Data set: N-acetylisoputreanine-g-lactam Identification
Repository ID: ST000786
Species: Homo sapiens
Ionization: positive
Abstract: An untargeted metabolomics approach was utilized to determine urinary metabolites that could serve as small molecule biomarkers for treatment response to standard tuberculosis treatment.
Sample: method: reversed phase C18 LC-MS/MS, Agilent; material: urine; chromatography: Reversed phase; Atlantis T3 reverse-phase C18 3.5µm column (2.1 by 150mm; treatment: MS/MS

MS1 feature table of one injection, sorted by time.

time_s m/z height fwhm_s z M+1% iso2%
73 61.040 4.1e5 11 1 2 -
73 100.113 3.6e5 22 - - -
75 83.022 7.7e4 5 - - -
77 189.050 2.8e5 13 1 17 16
77 205.027 1.4e5 14 1 5 -
82 303.032 3.8e5 13 1 31 -
84 305.029 1.2e5 13 1 19 9
84 147.029 9.1e4 13 1 16 -
85 129.018 8.3e5 13 1 15 17
85 144.995 5.8e5 13 1 3 -
85 143.007 1.2e5 13 - - -
85 86.994 2.1e6 13 1 14 15
85 84.961 9.9e5 13 1 1 -
85 102.972 8.0e5 13 1 1 -
85 105.005 6.7e5 13 1 14 15
85 68.983 3.1e5 12 - - -
85 127.026 2.3e5 13 - - -
85 242.999 2.1e5 13 - - -
85 115.025 1.2e5 13 1 17 16
85 182.965 7.5e4 13 - - -
86 200.975 1.3e5 13 - - -
87 198.943 1.2e5 14 1 16 -
87 258.977 1.1e5 14 1 19 -
91 83.022 1.3e5 12 - - -
97 90.978 1.2e5 12 - - -
100 122.926 1.8e5 8 - - -
106 112.897 6.7e5 9 - - -
106 114.894 3.1e5 9 - - -
108 117.104 5.4e5 11 1 6 -
108 96.923 1.9e5 11 - - -
108 159.151 1.7e5 9 1 10 -
108 98.920 7.7e4 11 - - -
110 188.179 7.4e5 6 - - -
110 233.201 2.5e5 6 1 12 -
112 170.094 1.2e5 8 1 12 -
114 151.147 2.9e6 6 1 7 -
116 83.023 8.1e5 8 1 2 -
116 162.115 7.4e5 9 1 8 -
116 76.077 6.3e5 8 - - -
118 137.072 2.3e5 9 1 9 -
119 61.041 2.1e6 9 1 2 -
119 118.086 3.8e5 8 1 6 -
119 121.073 2.4e5 9 - - -
121 205.195 1.0e7 9 1 13 1
121 205.452 2.2e5 8 - - -
121 146.083 1.1e5 9 - - -
121 205.625 1.0e5 8 - - -
121 322.275 9.2e4 9 1 18 -
121 243.150 7.5e4 11 - - -
123 160.099 1.2e5 11 1 9 -
125 104.072 1.2e5 9 1 5 -
127 227.130 3.0e6 9 1 11 -
127 152.024 1.8e5 11 1 5 8
127 136.050 1.6e5 15 - - -
127 129.067 1.4e5 11 - - -
127 249.110 1.3e5 11 - - -
127 86.071 1.3e5 13 1 5 -
129 114.069 1.9e7 13 1 8 -
129 114.290 4.0e5 13 1 10 -
129 114.346 2.6e5 8 - - -
129 114.391 2.1e5 13 1 13 -
129 114.419 1.9e5 11 - - -
129 114.521 1.3e5 9 - - -
133 116.108 6.1e5 11 1 8 -
133 127.051 1.0e5 9 - - -
135 90.092 1.4e5 8 - - -
136 203.154 2.0e6 9 1 11 -
136 157.063 2.9e5 9 1 7 -
136 229.133 1.6e5 8 1 12 -
138 138.057 6.4e6 11 1 9 1
138 381.228 1.1e5 8 1 18 -
138 138.270 1.0e5 8 - - -
138 340.202 9.3e4 8 1 19 -
138 138.303 9.0e4 9 - - -
140 131.119 5.5e5 8 - - -
140 162.112 1.8e5 13 - - -
142 189.126 2.4e5 8 - - -
142 190.123 1.8e5 9 - - -
142 261.112 1.3e5 9 - - -
142 243.101 1.2e5 8 - - -
142 130.088 8.5e4 9 - - -
144 141.068 4.6e5 11 1 7 -
148 144.104 3.7e6 11 1 8 -
148 287.201 1.7e5 8 1 16 -
152 75.056 5.6e5 11 - - -
152 117.067 2.9e5 13 - - -
152 246.111 1.1e5 9 - - -
154 101.061 1.5e5 9 1 9 -
154 453.131 8.2e4 15 1 25 -
154 137.082 8.0e4 11 - - -
154 224.114 7.7e4 9 1 11 -
155 120.067 8.5e5 9 1 9 1
155 129.104 2.5e5 9 - - -
155 238.042 1.3e5 11 - - -
159 274.096 1.8e5 11 1 13 -
159 292.109 9.9e4 25 - - -
159 287.248 7.5e4 11 1 17 -
161 153.024 3.1e5 11 1 5 5
161 198.091 2.6e5 9 1 10 -
161 171.079 8.1e4 13 - - -
